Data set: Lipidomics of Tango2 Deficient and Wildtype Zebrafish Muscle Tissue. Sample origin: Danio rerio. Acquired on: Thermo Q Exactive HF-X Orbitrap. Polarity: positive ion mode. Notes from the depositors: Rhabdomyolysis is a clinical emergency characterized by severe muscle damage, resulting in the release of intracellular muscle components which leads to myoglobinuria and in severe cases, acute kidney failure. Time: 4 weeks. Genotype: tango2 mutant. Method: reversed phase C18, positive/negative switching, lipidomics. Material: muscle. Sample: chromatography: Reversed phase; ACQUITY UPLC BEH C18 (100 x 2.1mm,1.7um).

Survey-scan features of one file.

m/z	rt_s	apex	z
730.5757	719	5.1e6	1
633.5088	719	2.7e6	1
467.4101	719	2.4e6	1
893.6832	719	1.6e6	-
383.3162	719	1.4e6	-
280.0971	719	6.8e5	-
1109.0348	719	5.5e5	-
773.7373	719	5.3e5	-
300.2902	719	4.8e5	-
864.6482	721	1.3e6	-
752.6409	721	1.0e6	-
649.4821	721	7.6e5	-
811.6704	722	8.9e6	1
649.6611	722	4.1e6	1
838.6309	722	4.0e6	1
629.5543	722	3.3e6	1
866.6646	722	2.7e6	1
822.6558	722	1.8e6	1
833.7605	722	1.7e6	-
670.5469	722	8.2e5	-
1111.9851	722	7.5e5	1
697.6524	722	6.6e5	-
1282.3537	722	5.8e5	-
909.2599	722	5.7e5	-
638.5731	723	4.3e6	1
1042.7250	723	3.5e6	1
337.2739	723	3.3e6	-
812.6162	723	2.8e6	-
1107.0300	723	2.0e6	1
659.5019	723	1.6e6	1
1026.7517	723	1.4e6	-
870.6436	723	1.2e6	-
687.6626	723	6.7e5	-
947.9127	725	8.5e6	1
871.5745	725	7.1e6	1
854.6701	725	6.8e6	1
832.6884	725	4.7e6	1
832.2417	725	3.7e6	1
838.6973	725	3.6e6	-
579.5829	725	2.1e6	-
848.6611	725	2.0e6	-
653.6278	725	1.9e6	-
808.6669	725	1.9e6	-
648.6491	725	1.5e6	-
778.6573	725	9.5e5	-
1943.5258	725	6.3e5	-
1208.3334	725	6.0e5	-
415.0372	725	5.3e5	-
386.3423	726	7.4e6	1
835.6670	726	7.4e6	1
819.6958	726	7.1e6	1
1025.9354	726	4.1e6	1
949.8702	726	3.4e6	1
626.6076	726	2.5e6	1
1069.0020	726	2.5e6	1
775.6711	726	1.9e6	-
634.6145	726	1.6e6	-
1054.9889	726	1.2e6	-
726.6253	726	1.1e6	-
218.8625	726	1.1e6	-
453.3580	726	9.8e5	-
727.6846	726	9.3e5	-
834.7621	726	9.3e5	-
950.8037	726	7.9e5	-
691.6117	726	7.0e5	-
495.4414	726	6.7e5	-
771.7581	726	6.5e5	-
945.8987	726	5.9e5	-
321.0808	726	5.8e5	-
904.6809	727	5.9e6	1
602.5890	727	4.3e6	1
839.7014	727	3.7e6	1
688.5886	727	2.8e6	-
671.5613	727	2.6e6	-
385.3299	727	2.4e6	-
740.6412	727	2.3e6	1
894.6948	727	2.3e6	1
467.3739	727	2.3e6	1
989.8634	727	1.8e6	1
589.5379	727	7.6e5	-
1513.6160	727	6.9e5	-
381.3846	727	4.9e5	-
809.6519	729	6.1e6	1
782.6517	729	5.3e6	1
822.6442	729	5.1e6	1
693.5437	729	4.5e6	1
637.6253	729	3.6e6	1
565.5205	729	3.4e6	1
385.2742	729	2.9e6	-
664.6242	729	2.5e6	-
806.6706	729	2.2e6	-
591.5356	729	2.0e6	1
620.5976	729	1.8e6	-
652.5387	729	1.7e6	-
605.5131	729	1.7e6	1
757.7433	729	1.5e6	1
631.5285	729	1.5e6	1
745.5940	729	1.4e6	1
704.6149	729	1.4e6	-
327.2898	729	1.2e6	-
